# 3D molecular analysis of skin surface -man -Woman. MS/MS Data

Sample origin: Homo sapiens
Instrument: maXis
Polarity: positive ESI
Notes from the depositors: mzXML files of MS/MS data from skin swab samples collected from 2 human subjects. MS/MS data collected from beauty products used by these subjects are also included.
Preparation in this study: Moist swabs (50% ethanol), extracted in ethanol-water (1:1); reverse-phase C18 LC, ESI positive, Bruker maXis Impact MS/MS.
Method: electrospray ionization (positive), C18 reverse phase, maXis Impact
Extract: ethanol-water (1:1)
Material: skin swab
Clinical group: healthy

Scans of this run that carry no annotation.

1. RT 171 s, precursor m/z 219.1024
219.0986 100
217.1061 45
202.1784 6
201.0876 30
199.9604 23
198.9907 35
189.0948 78
175.0795 33
174.0645 30
173.0708 27
160.0894 25
156.9673 33
146.0700 38
115.0565 28
109.8777 25
93.0709 28
80.9008 41

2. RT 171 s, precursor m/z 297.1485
295.2148 50
295.1471 37
279.2094 49
279.1406 39
267.0834 46
266.9890 37
258.2366 44
257.2528 56
257.2015 55
249.0878 44
237.9843 39
225.0884 100
221.0639 52
213.0889 39
205.0551 38
176.9729 41
162.1329 40
161.1335 39
127.0405 41
125.1388 44
105.0361 52
94.0217 37

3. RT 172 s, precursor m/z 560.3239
560.3173 40
544.2951 27
543.3054 100
540.1675 20
481.7378 22
377.0586 21
343.1009 33
332.1914 23
325.7376 21
323.2211 22
317.9759 23
306.1569 20
305.1596 30
302.9963 20
301.1320 22
300.1383 18
261.1388 20
233.0457 25
221.1446 27
219.1151 18
181.0465 19
110.0926 18

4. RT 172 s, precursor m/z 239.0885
239.0871 100
237.1620 21
237.1130 19
229.0166 17
223.1025 22
219.0992 35
215.0566 14
205.0065 19
202.0934 21
195.9730 22
194.8574 11
192.1169 15
177.0148 17
175.0820 16
155.0532 11
132.0985 17
129.0627 23

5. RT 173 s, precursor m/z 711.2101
711.2092 100
681.1793 20
669.3315 21
669.0536 21
651.1530 22
628.1569 23
601.9799 20
591.2034 24
583.1596 25
556.5620 22
545.1976 25
503.9728 27
492.1942 23
459.0829 22
385.9873 25
383.2124 21
355.3344 20
291.0543 21
268.0956 22
223.1279 21
220.0589 26
136.0063 21

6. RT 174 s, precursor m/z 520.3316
520.3329 95
503.3116 100
459.2882 25
459.2761 22
415.0450 22
369.8285 23
339.1078 28
339.0528 23
309.1904 34
299.0842 22
267.1710 24
264.9442 27
263.1526 23
189.1029 22
185.0120 22
181.0462 23
177.1207 22
163.0793 23
148.0494 23
135.1032 23
133.1023 29
131.0849 25

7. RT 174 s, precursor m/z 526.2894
526.2883 100
524.1639 13
523.4579 10
515.4523 11
456.1879 11
416.0957 11
386.0186 16
378.9003 10
343.1017 11
314.0877 15
313.0939 11
286.9302 10
281.1847 10
279.1295 14
223.0744 14
219.1019 18
209.2626 13
209.0612 11
194.0914 13
185.0825 13
181.0516 25
180.1342 12

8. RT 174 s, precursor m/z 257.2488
257.2459 100
255.1595 14
255.1228 19
255.0630 26
242.1437 14
239.1450 17
234.0250 17
219.0271 15
209.1590 16
206.9630 14
195.1770 13
193.1306 15
181.1640 14
178.1313 13
176.9301 14
174.9930 13
169.9718 14
151.1039 14
145.1291 17
130.9984 13
121.0979 14
117.0201 14

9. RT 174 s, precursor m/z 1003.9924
955.1281 33
945.9885 35
944.9732 45
943.9951 100
939.2953 46
932.7925 38
906.5459 32
890.0299 43
878.6729 31
857.3252 33
854.5479 33
805.9828 38
796.6987 41
766.0591 38
657.9451 33
608.0056 39
595.1682 42
541.8431 38
511.9476 36
485.2210 40
337.1427 34
309.1274 43

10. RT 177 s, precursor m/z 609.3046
609.3049 100
607.3679 17
607.2338 14
606.3656 11
589.3419 11
560.2160 17
559.1614 14
556.9705 21
537.9035 10
459.0915 10
443.1188 15
433.0346 13
399.1410 13
355.2144 11
321.0173 18
317.8091 12
249.1490 13
233.0305 13
221.1170 12
217.0198 11
210.8895 14
206.0793 12

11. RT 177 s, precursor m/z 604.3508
604.3525 100
588.3329 23
587.3297 79
587.0830 17
543.2988 21
534.7786 19
484.9931 22
482.2796 19
469.0590 19
413.1133 18
405.1897 17
399.1171 18
259.9920 22
252.1295 21
243.1233 18
236.0998 17
235.0551 19
226.9283 17
195.1270 18
175.0767 18
153.0549 17
133.0931 22

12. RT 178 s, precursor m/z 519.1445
519.1476 100
517.3111 28
517.1663 25
504.3035 19
503.3102 28
498.9992 26
473.3704 21
450.0074 19
422.2319 18
389.3690 19
381.1272 28
378.0757 11
347.0255 26
343.0995 19
321.1421 38
289.0309 4
285.3279 21
281.8559 28
233.9489 17
220.1829 3
181.0444 31
81.0763 28
